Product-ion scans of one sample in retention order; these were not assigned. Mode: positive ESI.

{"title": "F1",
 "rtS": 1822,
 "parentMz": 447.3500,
 "mz_values": [141.0532,148.9730,253.1613,289.0520,307.2687,329.1912,384.3177,387.3570,388.2953,402.3128,403.2693,429.2964,430.2153,431.2158],
 "intensity_values": [77,5,5,99,35,5,12,6,12,49,7,33,7,100]}

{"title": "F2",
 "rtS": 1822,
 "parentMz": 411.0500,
 "mz_values": [104.9925,175.0156,217.0180,231.0781,327.0790,329.2431,355.2032,369.1225],
 "intensity_values": [3,2,100,7,2,26,4,2]}

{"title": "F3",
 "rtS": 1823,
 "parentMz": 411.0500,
 "mz_values": [217.0358,231.1369,329.2846,351.2937,355.2112,355.8220,365.4499,369.3268,375.3430,392.4185,393.2264,394.1765],
 "intensity_values": [100,3,15,2,51,2,2,1,1,2,8,1]}

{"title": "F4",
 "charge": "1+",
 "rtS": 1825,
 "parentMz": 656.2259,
 "mz_values": [206.9294,222.9798,280.9961,297.0690,355.0100,371.0176,371.6563,389.0711,429.0644,431.0508,445.0657,593.0975,610.8404,638.4745],
 "intensity_values": [8,22,2,5,36,100,7,3,3,2,48,34,2,3]}

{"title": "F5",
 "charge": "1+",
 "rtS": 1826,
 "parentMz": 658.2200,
 "mz_values": [223.0410,225.0578,355.1685,356.1390,357.0782,371.0834,372.1118,373.1197,445.1171,446.2160,447.1091,594.4742,595.2125,641.5643],
 "intensity_values": [28,17,17,12,33,56,42,100,28,17,58,11,61,11]}

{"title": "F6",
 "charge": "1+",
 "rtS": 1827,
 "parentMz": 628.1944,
 "mz_values": [223.0651,341.2903,342.3305,355.2341,371.2056,433.1388,523.1608,547.4147,565.4208,583.4073,593.3353,609.8586,610.5693,611.4984],
 "intensity_values": [8,100,30,6,16,11,8,9,16,12,10,13,21,10]}

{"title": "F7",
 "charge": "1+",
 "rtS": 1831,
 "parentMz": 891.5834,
 "mz_values": [219.1392,507.3145,524.3302,606.2550,607.3411,706.6503,707.5140,804.6351,806.5234,833.5474,845.5115,846.4891,861.7526,873.6014],
 "intensity_values": [34,22,24,22,37,100,22,78,20,20,30,24,43,55]}

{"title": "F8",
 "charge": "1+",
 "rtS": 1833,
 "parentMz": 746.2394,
 "mz_values": [184.0652,237.0536,311.1612,355.1448,371.0782,371.7776,429.2185,605.6534,647.5769,651.2502,683.1637,727.6688,728.6350,729.5500],
 "intensity_values": [39,73,13,100,95,9,25,29,17,14,43,13,25,18]}

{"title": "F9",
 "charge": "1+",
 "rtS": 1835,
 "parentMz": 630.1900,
 "mz_values": [289.2963,341.3176,342.3692,343.3797,345.3072,373.1806,549.3542,567.4819,572.4254,585.5222,595.2415,611.5959,612.5090,613.4403],
 "intensity_values": [16,27,23,16,37,19,33,65,23,67,28,29,100,53]}

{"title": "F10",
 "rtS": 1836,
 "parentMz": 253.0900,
 "mz_values": [59.0704,133.1029,137.0466,151.1544,153.1412,169.0493,177.1196,193.0772,195.0591,197.1663,207.2202,210.9500,217.2134,235.1437],
 "intensity_values": [22,4,5,7,4,6,6,12,43,14,14,77,15,100]}

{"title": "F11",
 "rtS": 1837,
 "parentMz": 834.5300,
 "mz_values": [207.9245,355.0656,356.1070,357.0875,627.5715,649.5590,650.6621,736.5890,746.6899,747.5563,748.5571,775.5680,815.5594,816.5673],
 "intensity_values": [9,5,3,5,11,86,4,5,3,100,19,3,2,7]}

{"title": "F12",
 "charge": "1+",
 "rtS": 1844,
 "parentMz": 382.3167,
 "mz_values": [98.9397,103.0755,119.0711,130.8686,174.1419,200.2450,212.7702,240.9463,323.2255,341.2370],
 "intensity_values": [3,100,3,3,3,4,3,4,30,18]}

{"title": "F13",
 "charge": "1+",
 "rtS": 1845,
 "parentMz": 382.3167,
 "mz_values": [103.0532,111.1141,175.0685,283.2003,309.2243,322.0694,323.2678,336.2932,337.2631,340.2510,341.2340,346.1158,364.3166,365.2343],
 "intensity_values": [100,3,62,2,3,6,16,4,33,4,12,4,52,17]}

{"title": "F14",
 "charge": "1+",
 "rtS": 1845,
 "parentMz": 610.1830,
 "mz_values": [149.0450,167.0556,221.0843,225.0426,239.0950,266.9992,281.0514,285.0098,299.0620,344.9767,355.0700,400.9846,415.0369,418.9953],
 "intensity_values": [18,3,27,3,13,5,17,29,18,4,100,13,10,6]}

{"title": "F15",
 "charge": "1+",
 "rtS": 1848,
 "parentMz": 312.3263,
 "mz_values": [95.0994,128.8481,183.1309,249.2830,252.1755,253.2310,267.1692,268.2912,271.1395,276.2766,277.2562,284.3436,294.2682,295.2605],
 "intensity_values": [5,5,13,5,13,9,40,5,6,8,6,5,100,41]}

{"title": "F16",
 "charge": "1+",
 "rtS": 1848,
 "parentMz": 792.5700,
 "mz_values": [100.1124,184.0731,259.0844,321.7302,341.3057,465.2356,498.8336,509.2013,548.0116,577.5303,598.2294,607.5557,642.6941,752.3163],
 "intensity_values": [5,100,4,4,5,18,4,16,4,4,4,32,4,4]}

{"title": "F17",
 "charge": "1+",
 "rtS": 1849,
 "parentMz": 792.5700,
 "mz_values": [184.0837,465.3023,509.3033,605.5419,606.6035,607.5953,608.2769,651.5860,694.7146,705.4880,732.6268,747.6035,774.5807,775.6901],
 "intensity_values": [2,2,1,13,18,100,3,10,1,1,1,2,6,1]}

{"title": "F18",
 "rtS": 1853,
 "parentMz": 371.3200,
 "mz_values": [101.0473,111.0130,129.0140,147.0142,195.0349,241.1135,259.1350,259.7389,295.1070,311.0219,328.9977,329.8735,353.1201,355.0907],
 "intensity_values": [2,4,31,28,3,33,100,5,2,2,18,1,5,12]}

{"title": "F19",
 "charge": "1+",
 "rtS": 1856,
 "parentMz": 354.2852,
 "mz_values": [103.0810,119.0353,175.0328,175.8347,266.9803,309.1748,336.2635,337.1988,354.2799],
 "intensity_values": [100,1,68,1,9,5,8,34,2]}

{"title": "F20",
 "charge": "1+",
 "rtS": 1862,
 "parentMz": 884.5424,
 "mz_values": [177.2216,184.0732,268.2345,286.0626,370.3426,418.6622,465.2353,482.5905,513.2324,549.9153,560.2924,797.5048,846.4982,851.0674],
 "intensity_values": [2,14,2,2,2,2,4,2,16,2,2,100,2,2]}

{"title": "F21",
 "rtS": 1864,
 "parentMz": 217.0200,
 "mz_values": [93.1048,111.1444,128.9590,155.0397,155.9246,157.0839,157.9645,161.1504,173.0377,173.9312,175.0182,176.0147,185.1120,199.0652],
 "intensity_values": [4,13,9,24,5,71,11,14,47,6,19,72,8,100]}

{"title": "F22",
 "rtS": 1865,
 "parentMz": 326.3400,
 "mz_values": [256.2637,326.3418],
 "intensity_values": [1,100]}

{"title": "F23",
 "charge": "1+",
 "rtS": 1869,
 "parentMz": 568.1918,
 "mz_values": [163.1429,355.0764,371.0865,463.1120,481.2414,487.4820,505.4580,510.2838,518.3862,519.1025,523.4714,549.5844,550.4243,551.4095],
 "intensity_values": [2,2,37,5,2,3,10,3,5,100,14,4,9,4]}

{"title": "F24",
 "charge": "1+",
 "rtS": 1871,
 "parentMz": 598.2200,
 "mz_values": [280.9895,283.0060,355.0668,357.0667,371.0849,372.0831,373.0716,447.2011,505.1043,519.2419,520.3077,521.1276,521.8489,535.2995],
 "intensity_values": [2,2,1,3,12,10,31,2,8,2,11,100,4,2]}

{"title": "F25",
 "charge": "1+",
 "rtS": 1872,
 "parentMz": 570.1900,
 "mz_values": [357.1375,371.1175,372.0959,373.0669,385.2784,485.1347,504.9975,507.3358,519.9333,521.1146,525.4692,551.5586,552.3986,553.4277],
 "intensity_values": [1,12,7,24,2,2,2,6,6,100,3,2,8,7]}

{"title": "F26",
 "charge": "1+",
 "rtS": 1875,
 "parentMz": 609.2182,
 "mz_values": [267.2795,339.0936,355.1701,421.3700,461.1811,532.1160,535.4170,549.4470,551.3460,563.6636,564.3700,590.6249,591.4909,592.3826],
 "intensity_values": [25,25,56,27,23,34,45,46,48,61,25,45,100,39]}

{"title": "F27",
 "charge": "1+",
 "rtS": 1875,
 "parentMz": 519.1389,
 "mz_values": [147.0660,149.0449,167.0556,221.0847,223.0645,225.0431,239.0949,281.0515,299.0619,326.9650,341.0172,344.9767,359.0292,415.0366],
 "intensity_values": [6,71,14,11,7,8,5,89,100,10,11,37,15,21]}

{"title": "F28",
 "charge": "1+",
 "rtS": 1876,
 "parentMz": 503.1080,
 "mz_values": [147.0657,149.0450,167.0554,221.0843,225.0432,239.0949,281.0513,283.0301,299.0620,326.9658,341.0182,344.9765,359.0288,415.0370],
 "intensity_values": [9,100,22,19,2,9,61,2,75,14,14,46,21,38]}

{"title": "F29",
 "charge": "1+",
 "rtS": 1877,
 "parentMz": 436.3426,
 "mz_values": [98.9842,100.1122,113.0593,123.0831,149.0231,167.0335,188.0477,262.2874,325.7972,370.4173,397.1841,418.9155],
 "intensity_values": [39,68,7,6,100,12,6,6,5,6,6,6]}

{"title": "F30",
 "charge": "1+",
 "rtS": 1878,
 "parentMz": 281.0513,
 "mz_values": [265.0203,266.9993,281.0517],
 "intensity_values": [13,3,100]}

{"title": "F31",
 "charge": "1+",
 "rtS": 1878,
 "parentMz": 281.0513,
 "mz_values": [135.0898,151.0390,169.0341,175.1148,179.1505,205.1285,221.1193,235.2489,239.0620,245.2441,253.1122,262.2402,263.1296,264.1262],
 "intensity_values": [5,5,6,6,7,5,7,13,9,12,10,8,100,10]}

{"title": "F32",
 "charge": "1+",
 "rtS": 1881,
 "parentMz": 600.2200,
 "mz_values": [283.2402,372.1378,373.0764,374.1973,375.0869,449.2327,506.3370,507.2176,521.3493,522.1841,523.1430,523.9614,537.1237,582.4840],
 "intensity_values": [2,4,18,10,18,1,1,6,2,15,100,2,1,2]}

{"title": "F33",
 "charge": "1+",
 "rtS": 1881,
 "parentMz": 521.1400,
 "mz_values": [223.1336,281.0313,282.0347,283.0513,298.9584,417.1221,502.3898,503.5545,505.1180,506.1155],
 "intensity_values": [1,22,12,31,2,2,2,2,100,1]}

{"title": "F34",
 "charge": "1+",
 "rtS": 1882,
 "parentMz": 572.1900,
 "mz_values": [371.2344,372.1633,373.2208,374.0249,375.0729,467.3993,507.2201,509.2661,522.1508,523.1403,527.3627,554.4619,555.5027,563.4919],
 "intensity_values": [2,3,16,4,14,2,2,4,10,100,3,11,4,2]}

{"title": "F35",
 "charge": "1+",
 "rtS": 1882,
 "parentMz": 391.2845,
 "mz_values": [113.0464,141.1376,148.9604,166.9354,233.1191,247.1053,260.9352,279.1003,279.9226,288.9916,373.2286],
 "intensity_values": [33,1,98,18,4,1,25,100,2,3,5]}

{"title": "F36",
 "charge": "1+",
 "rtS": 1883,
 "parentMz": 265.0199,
 "mz_values": [137.1820,139.0730,149.1089,151.1703,153.1065,163.1908,177.1069,183.2119,189.1713,205.1670,207.1491,223.0730,229.2560,247.2818],
 "intensity_values": [9,8,13,10,8,10,13,7,10,14,22,10,12,100]}

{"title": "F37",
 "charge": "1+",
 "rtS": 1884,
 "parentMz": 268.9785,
 "mz_values": [109.1092,173.1232,175.2266,177.1597,187.1547,199.2395,205.1338,209.1753,211.0965,213.1920,223.1659,227.0692,233.2239,251.1125],
 "intensity_values": [7,4,4,6,7,7,5,4,4,14,5,7,21,100]}

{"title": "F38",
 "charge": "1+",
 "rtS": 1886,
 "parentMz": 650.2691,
 "mz_values": [371.0652,465.3721,477.1012,519.1219,552.4130,573.3553,587.4232,589.6043,592.4922,604.9173,605.5552,631.7870,632.5898,633.4054],
 "intensity_values": [41,45,38,100,22,21,30,20,39,29,54,58,96,17]}

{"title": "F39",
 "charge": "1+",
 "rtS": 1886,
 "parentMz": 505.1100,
 "mz_values": [149.0449,150.0436,151.0414,167.0552,281.0513,282.0516,283.0484,299.0619,300.0624,301.0588,344.9754,346.9737,361.0262,417.0348],
 "intensity_values": [100,14,26,18,33,12,36,39,16,47,14,33,17,46]}

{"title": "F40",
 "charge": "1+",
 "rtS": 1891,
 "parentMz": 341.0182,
 "mz_values": [95.0108,123.1138,137.0632,267.1407,281.2426,283.1772,285.1749,295.8424,299.2796,322.3094,323.2708,324.2665,324.9997,326.0525],
 "intensity_values": [12,10,10,23,50,11,24,20,23,17,62,7,100,60]}

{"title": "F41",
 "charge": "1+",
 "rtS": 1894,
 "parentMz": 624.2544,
 "mz_values": [295.1012,431.1750,439.3672,459.1434,473.3182,483.4442,506.5911,519.2130,561.4390,566.2990,579.5719,588.5515,606.2670,607.4297],
 "intensity_values": [16,15,69,12,11,17,11,20,47,10,25,11,100,29]}

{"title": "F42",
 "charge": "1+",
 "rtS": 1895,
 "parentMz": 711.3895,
 "mz_values": [522.2892,613.5808,617.5256,626.6077,637.4702,648.6936,651.2941,653.4193,663.4348,666.4886,667.5198,692.5812,693.6162,694.5319],
 "intensity_values": [15,47,16,12,12,12,19,100,16,21,13,13,79,27]}

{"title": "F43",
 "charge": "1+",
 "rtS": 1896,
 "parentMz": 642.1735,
 "mz_values": [281.2124,297.0866,357.1380,431.0771,505.0495,537.1924,561.5822,563.1518,579.0923,582.1474,597.0895,623.5660,624.4690,625.5348],
 "intensity_values": [2,2,2,4,12,3,2,4,100,3,21,5,18,6]}

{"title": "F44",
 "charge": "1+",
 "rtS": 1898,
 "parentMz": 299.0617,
 "mz_values": [97.9754,98.9120,111.0444,120.9523,142.1388,150.8087,173.9822,211.0541,217.1065,218.8861,220.7516,235.1179],
 "intensity_values": [32,38,39,38,32,34,34,33,100,35,36,64]}

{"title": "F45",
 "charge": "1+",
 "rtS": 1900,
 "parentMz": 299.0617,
 "mz_values": [199.0871,217.1826,231.2006,239.2454,241.2116,243.2211,253.2777,254.1750,263.2292,264.1049,269.3044,281.1749,282.3013,283.1918],
 "intensity_values": [22,22,12,26,9,9,23,10,13,7,7,100,24,56]}

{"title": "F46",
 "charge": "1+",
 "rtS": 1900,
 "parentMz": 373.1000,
 "mz_values": [105.0336,149.0452,196.0388,267.0007,268.9959,270.9736,283.0467,283.2643,285.0095,286.0102,287.0068,301.0594,341.0355,357.0676],
 "intensity_values": [20,3,4,5,14,3,5,7,21,14,100,6,3,79]}

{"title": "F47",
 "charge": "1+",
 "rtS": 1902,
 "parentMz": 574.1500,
 "mz_values": [278.0762,313.2411,375.2811,389.3799,469.3175,493.2863,511.4508,514.4252,515.4662,525.2153,529.5076,539.5803,555.6639,556.4964],
 "intensity_values": [19,19,20,35,22,19,44,27,29,100,94,20,23,85]}

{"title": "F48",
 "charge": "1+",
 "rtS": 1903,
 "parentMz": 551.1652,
 "mz_values": [239.2037,332.1939,333.1594,401.0837,463.1051,477.4261,491.3086,493.2697,495.4212,505.6874,506.4119,532.5130,533.3634,534.3617],
 "intensity_values": [35,51,44,21,30,27,19,27,24,28,20,67,100,18]}

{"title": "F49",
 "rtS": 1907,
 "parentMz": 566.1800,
 "mz_values": [184.0634,223.0717,281.0844,297.1496,298.9670,372.0533,431.1413,503.3033,508.0552,520.0838,521.0812,521.9223,548.3817,549.4061],
 "intensity_values": [10,14,20,11,31,7,4,11,4,16,100,5,70,11]}

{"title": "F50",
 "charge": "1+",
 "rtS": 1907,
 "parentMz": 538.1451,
 "mz_values": [104.1071,149.0449,151.0416,184.0727,221.0839,281.0513,282.0520,283.0487,299.0621,300.0623,301.0591,344.9757,346.9743,417.0351],
 "intensity_values": [96,93,22,29,14,58,24,71,79,38,100,19,33,61]}

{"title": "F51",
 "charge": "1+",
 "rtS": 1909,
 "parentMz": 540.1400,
 "mz_values": [283.1211,285.0964,327.1938,340.3604,435.1697,459.4597,477.3215,479.4702,480.3657,495.2513,507.1126,521.3525,522.2552,523.2161],
 "intensity_values": [6,5,5,5,5,6,29,7,5,21,21,6,21,100]}

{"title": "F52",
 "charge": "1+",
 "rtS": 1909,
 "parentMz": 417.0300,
 "mz_values": [96.8778,100.9484,237.9450,326.9655,328.9629,344.9755,345.9753,346.9747,417.0341],
 "intensity_values": [3,3,3,5,32,20,15,100,20]}

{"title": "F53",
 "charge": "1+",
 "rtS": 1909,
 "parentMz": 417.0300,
 "mz_values": [327.0541,328.0332,328.9633,329.8085,332.9813,343.1457,353.3325,354.3960,371.3047,372.2298,398.2693,399.3512,400.2406,401.1047],
 "intensity_values": [16,14,100,9,9,9,15,17,32,45,13,21,9,17]}

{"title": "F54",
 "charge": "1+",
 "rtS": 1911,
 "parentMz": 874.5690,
 "mz_values": [468.3647,524.3822,575.6704,590.2852,689.7455,702.6300,754.7059,756.7131,787.6119,824.7318,842.6381,856.7623,857.7603,874.5734],
 "intensity_values": [4,5,4,6,100,6,4,7,24,7,11,31,10,8]}

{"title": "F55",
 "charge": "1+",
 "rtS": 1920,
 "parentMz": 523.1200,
 "mz_values": [222.9814,225.0988,281.0075,282.0974,283.0066,297.0363,298.0995,299.0244,301.0267,459.3715,477.4844,504.3842,505.2891,507.1147],
 "intensity_values": [42,26,58,36,100,24,14,48,30,14,17,23,94,34]}

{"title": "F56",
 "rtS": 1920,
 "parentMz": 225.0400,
 "mz_values": [95.1133,123.1313,147.0451,155.1362,165.1534,167.1170,179.1810,183.1529,189.1318,197.2098,207.1259,208.0869,208.9925,211.1434],
 "intensity_values": [1,4,1,2,7,2,7,14,7,3,55,2,100,2]}

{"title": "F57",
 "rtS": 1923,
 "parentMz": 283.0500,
 "mz_values": [104.9918,191.0235,227.0472,266.0203,267.0164,267.9990,268.9967,283.0486],
 "intensity_values": [1,1,1,4,5,1,1,100]}

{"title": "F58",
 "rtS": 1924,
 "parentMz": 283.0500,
 "mz_values": [123.0675,132.9574,151.0904,169.1079,185.1179,205.1001,223.1165,226.9023,237.0743,241.1657,247.1692,265.1245,266.2605,266.9615],
 "intensity_values": [4,6,7,4,6,6,14,21,8,4,24,100,11,57]}

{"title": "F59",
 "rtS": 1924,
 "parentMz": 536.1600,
 "mz_values": [147.0656,149.0448,167.0554,221.0843,223.0634,239.0944,281.0512,299.0618,326.9655,341.0179,344.9763,359.0285,415.0365,503.1067],
 "intensity_values": [3,47,10,10,10,6,78,100,5,9,15,16,60,8]}

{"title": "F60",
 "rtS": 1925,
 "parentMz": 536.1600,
 "mz_values": [281.0022,429.1209,491.4535,503.1305,504.1978,517.8161,519.0944,519.8060],
 "intensity_values": [21,4,2,36,1,2,100,4]}

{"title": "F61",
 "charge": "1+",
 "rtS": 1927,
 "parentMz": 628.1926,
 "mz_values": [203.1878,223.1484,269.2016,341.3070,342.2794,355.0858,371.1060,489.1376,504.9501,565.0403,583.5034,592.9796,610.3231,611.5044],
 "intensity_values": [4,3,5,100,27,3,9,11,13,5,6,5,13,11]}

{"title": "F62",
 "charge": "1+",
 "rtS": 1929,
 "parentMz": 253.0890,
 "mz_values": [100.1326,108.9946,169.1214,175.0941,177.1499,179.1523,193.0308,195.0015,197.0595,207.2216,211.0076,211.9158,217.1461,235.2137],
 "intensity_values": [5,4,4,7,7,6,22,52,6,10,84,6,20,100]}

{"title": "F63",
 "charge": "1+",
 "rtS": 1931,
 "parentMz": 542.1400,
 "mz_values": [367.2071,461.3981,478.3360,479.4823,486.1631,495.3913,496.4496,497.3888,506.3116,507.3716,509.2114,523.4673,524.4720,525.2724],
 "intensity_values": [8,15,9,52,7,16,15,36,9,67,8,18,68,100]}

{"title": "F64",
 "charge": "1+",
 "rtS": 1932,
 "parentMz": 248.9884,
 "mz_values": [131.0302,160.0536,161.1236,173.0747,176.2046,189.0667,202.9579,205.1470,206.0169,207.1008,208.0557,213.1562,225.9479,231.1924],
 "intensity_values": [9,9,23,10,22,13,14,16,11,65,66,14,11,100]}

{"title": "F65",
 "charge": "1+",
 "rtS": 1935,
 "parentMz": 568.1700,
 "mz_values": [223.0615,224.9969,282.1054,283.1695,297.1510,299.1190,300.0947,300.9270,371.2375,425.4748,519.2522,521.9704,523.2233,551.5417],
 "intensity_values": [7,8,9,7,10,16,8,11,36,8,99,15,100,17]}

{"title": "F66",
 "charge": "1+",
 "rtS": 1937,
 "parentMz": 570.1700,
 "mz_values": [283.1231,385.3164,483.2535,488.7811,489.4619,507.2364,521.1294,523.9339,524.6422,525.3294,534.5526,535.3298,552.3507,553.3810],
 "intensity_values": [17,22,23,15,17,83,100,17,27,84,16,17,96,81]}

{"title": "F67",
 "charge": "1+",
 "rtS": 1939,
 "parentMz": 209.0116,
 "mz_values": [109.1471,111.1198,125.0999,139.1038,149.0991,151.1348,153.1526,165.1790,173.1858,181.0878,191.1720,192.1383,192.9933,195.0835],
 "intensity_values": [5,3,2,3,12,3,4,4,2,3,59,4,100,4]}

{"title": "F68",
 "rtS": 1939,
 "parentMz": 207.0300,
 "mz_values": [125.0711,164.9302,192.9803,207.0322],
 "intensity_values": [60,7,4,100]}

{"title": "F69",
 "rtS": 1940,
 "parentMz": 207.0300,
 "mz_values": [124.9411,147.0790,149.1644,151.1184,161.0874,163.1829,165.0456,165.9480,171.0945,179.1378,189.1355,192.9117,194.0258,204.0051],
 "intensity_values": [32,13,21,28,13,12,65,9,15,20,100,82,18,43]}

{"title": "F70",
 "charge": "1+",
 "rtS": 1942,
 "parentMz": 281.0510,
 "mz_values": [104.9410,149.1351,181.0728,194.2408,221.1013,223.0200,225.1920,227.2294,235.1960,245.1903,246.0808,253.2896,263.1933,264.1734],
 "intensity_values": [6,6,9,7,24,11,12,6,10,32,26,15,100,30]}

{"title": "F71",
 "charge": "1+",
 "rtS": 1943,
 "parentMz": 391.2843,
 "mz_values": [113.0644,148.9516,166.9637,233.1229,247.1633,251.1737,261.0829,275.1284,277.9628,279.1061,289.1825,346.3185,373.2220,374.2610],
 "intensity_values": [32,100,20,2,5,1,19,4,1,88,1,1,5,1]}

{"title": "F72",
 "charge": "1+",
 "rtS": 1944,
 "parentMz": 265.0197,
 "mz_values": [149.0165,154.9784,167.1214,177.2301,191.0830,205.1877,209.0976,219.0052,221.1969,223.2564,229.1308,235.1847,246.2635,247.1730],
 "intensity_values": [8,4,4,4,3,14,7,7,8,13,8,4,15,100]}

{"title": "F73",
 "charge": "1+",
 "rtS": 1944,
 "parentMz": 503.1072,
 "mz_values": [147.0654,149.0448,167.0554,221.0842,236.0915,239.0952,281.0511,283.0305,299.0617,326.9656,341.0183,344.9761,359.0284,415.0366],
 "intensity_values": [9,100,21,17,4,6,67,4,85,14,9,48,11,9]}

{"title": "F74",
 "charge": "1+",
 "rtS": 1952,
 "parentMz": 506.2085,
 "mz_values": [155.1772,281.1141,282.0006,283.0089,284.0107,371.0811,417.1898,418.0464,443.4127,461.3954,487.4605,488.4018,489.2604,490.0727],
 "intensity_values": [12,17,27,30,26,65,10,12,13,75,12,23,12,100]}

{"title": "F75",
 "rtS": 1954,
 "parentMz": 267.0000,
 "mz_values": [123.0714,151.1483,155.0405,169.1053,179.1718,183.2368,207.2054,209.2464,211.1364,221.2395,231.2474,239.2188,249.1756,250.0877],
 "intensity_values": [10,6,11,13,6,6,12,9,40,11,30,11,100,12]}

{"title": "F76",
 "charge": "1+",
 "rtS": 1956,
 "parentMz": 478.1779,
 "mz_values": [237.0441,237.7698,297.1106,371.1160,381.4022,397.4417,415.2778,429.1031,432.5141,433.3619,434.4082,459.7634,460.5048,461.1844],
 "intensity_values": [100,10,9,66,8,11,21,17,7,69,10,29,73,67]}

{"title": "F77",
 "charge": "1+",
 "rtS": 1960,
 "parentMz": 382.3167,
 "mz_values": [103.0106,174.9969,308.2724,311.2582,319.1569,322.2307,325.1854,336.3297,337.2109,340.3143,346.7900,355.0861,364.2670,365.2229],
 "intensity_values": [100,63,2,5,3,5,5,3,32,2,4,2,22,8]}

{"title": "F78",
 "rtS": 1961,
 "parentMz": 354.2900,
 "mz_values": [103.0400,163.1217,174.1061,175.0232,266.9390,284.9810,296.1973,308.2645,309.1617,335.3737,336.2971,337.2163,339.0480],
 "intensity_values": [100,1,1,70,33,1,2,1,6,1,8,38,3]}

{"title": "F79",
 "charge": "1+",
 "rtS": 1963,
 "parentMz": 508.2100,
 "mz_values": [307.2206,371.1551,373.1377,421.3046,445.2972,447.5424,448.2640,450.3398,462.6584,463.4366,472.4256,489.5543,490.4055,491.7664],
 "intensity_values": [35,13,18,28,100,15,8,12,12,54,10,26,56,27]}

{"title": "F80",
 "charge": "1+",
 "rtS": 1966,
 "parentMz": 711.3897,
 "mz_values": [253.3011,287.1531,425.4059,435.3770,440.9964,526.3936,587.6769,613.5646,631.5392,651.3794,653.4318,666.2948,667.2583,693.3860],
 "intensity_values": [3,2,2,3,2,5,7,4,2,4,100,4,2,11]}

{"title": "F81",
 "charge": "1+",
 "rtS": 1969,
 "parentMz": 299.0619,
 "mz_values": [199.0933,211.1049,225.1118,229.2325,235.2739,239.2015,240.2631,253.1367,257.1722,263.2946,281.2078,282.2049,283.0635,284.2970],
 "intensity_values": [35,14,10,7,12,20,7,19,17,11,100,28,43,8]}

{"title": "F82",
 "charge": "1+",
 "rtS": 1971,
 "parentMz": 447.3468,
 "mz_values": [85.0711,99.0897,141.0448,149.0551,289.0760,307.1058,343.0790,357.1450,384.3201,387.1307,391.0913,429.3269,430.1326,431.0632],
 "intensity_values": [18,12,72,6,100,27,4,5,4,4,38,23,7,85]}

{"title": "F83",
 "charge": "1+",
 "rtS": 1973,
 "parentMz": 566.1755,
 "mz_values": [223.0515,281.0699,297.1248,298.9999,369.4086,372.1092,489.5170,503.2680,505.3066,519.3445,521.0732,547.4085,548.3536,549.2991],
 "intensity_values": [13,24,18,37,5,15,5,15,6,8,100,8,13,8]}

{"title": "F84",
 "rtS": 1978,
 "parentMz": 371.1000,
 "mz_values": [116.9681,118.9837,159.0150,161.0305,192.8974,195.0359,252.9551,266.9992,268.9499,285.0098,310.9970,329.0074,353.0439,355.0699],
 "intensity_values": [15,2,3,2,2,100,2,2,8,9,10,11,4,11]}

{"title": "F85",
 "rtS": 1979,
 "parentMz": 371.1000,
 "mz_values": [128.9634,146.9609,194.9876,241.0576,259.1140,294.9851,310.8807,325.1453,328.9814,353.0312,354.3154,355.0294,355.9674],
 "intensity_values": [6,4,5,6,21,2,3,2,26,8,2,100,2]}

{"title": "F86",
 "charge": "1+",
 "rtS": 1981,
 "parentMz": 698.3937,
 "mz_values": [220.9593,283.1369,369.1542,511.4593,557.5201,563.4974,574.5616,600.6077,635.4690,638.5726,640.3964,653.3002,680.4281,681.3851],
 "intensity_values": [34,22,30,20,36,18,28,82,33,20,21,29,100,39]}

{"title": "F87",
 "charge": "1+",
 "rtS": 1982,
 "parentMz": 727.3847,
 "mz_values": [365.4506,487.4132,607.6868,629.5494,639.4297,653.4368,654.4869,667.4463,669.3855,670.2662,671.4521,682.5768,709.6185,710.6812],
 "intensity_values": [2,2,6,36,3,7,31,5,100,2,4,3,11,4]}

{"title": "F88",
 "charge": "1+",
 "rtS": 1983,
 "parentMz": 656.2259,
 "mz_values": [207.0040,223.0233,354.9967,371.0566,429.0840,431.1198,445.1423,448.1987,449.2204,450.2295,579.1318,593.1340,611.4386,638.4467],
 "intensity_values": [9,26,33,100,11,15,48,16,25,16,8,50,12,10]}

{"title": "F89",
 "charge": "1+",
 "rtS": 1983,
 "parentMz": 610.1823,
 "mz_values": [149.0448,167.0554,221.0841,239.0949,266.9989,281.0511,285.0097,299.0619,326.9664,344.9763,355.0699,400.9846,415.0355,418.9955],
 "intensity_values": [53,9,55,26,15,35,100,41,6,16,99,27,8,16]}

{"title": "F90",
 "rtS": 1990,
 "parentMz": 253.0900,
 "mz_values": [127.0623,139.1010,151.1406,153.1585,169.0912,177.0705,179.1908,193.0670,195.0912,197.1115,207.2394,211.0140,217.2585,235.1802],
 "intensity_values": [4,4,4,4,12,7,6,18,87,13,11,85,30,100]}

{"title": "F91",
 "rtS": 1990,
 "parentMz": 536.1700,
 "mz_values": [147.0656,149.0449,167.0554,221.0843,223.0634,239.0948,281.0512,299.0619,326.9659,341.0182,344.9762,359.0285,415.0367,503.1070],
 "intensity_values": [4,48,10,12,10,5,81,100,5,11,15,16,63,9]}

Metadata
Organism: Mus musculus
MS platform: LTQ Orbitrap Velos
Study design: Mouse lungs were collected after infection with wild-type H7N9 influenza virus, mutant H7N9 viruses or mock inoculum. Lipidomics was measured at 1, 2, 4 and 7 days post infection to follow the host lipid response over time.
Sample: treatment: mock infection (PBS); method: lipidomics LC-MS/MS positive mode, LTQ Orbitrap Velos; time: 4 days; material: lung
Title: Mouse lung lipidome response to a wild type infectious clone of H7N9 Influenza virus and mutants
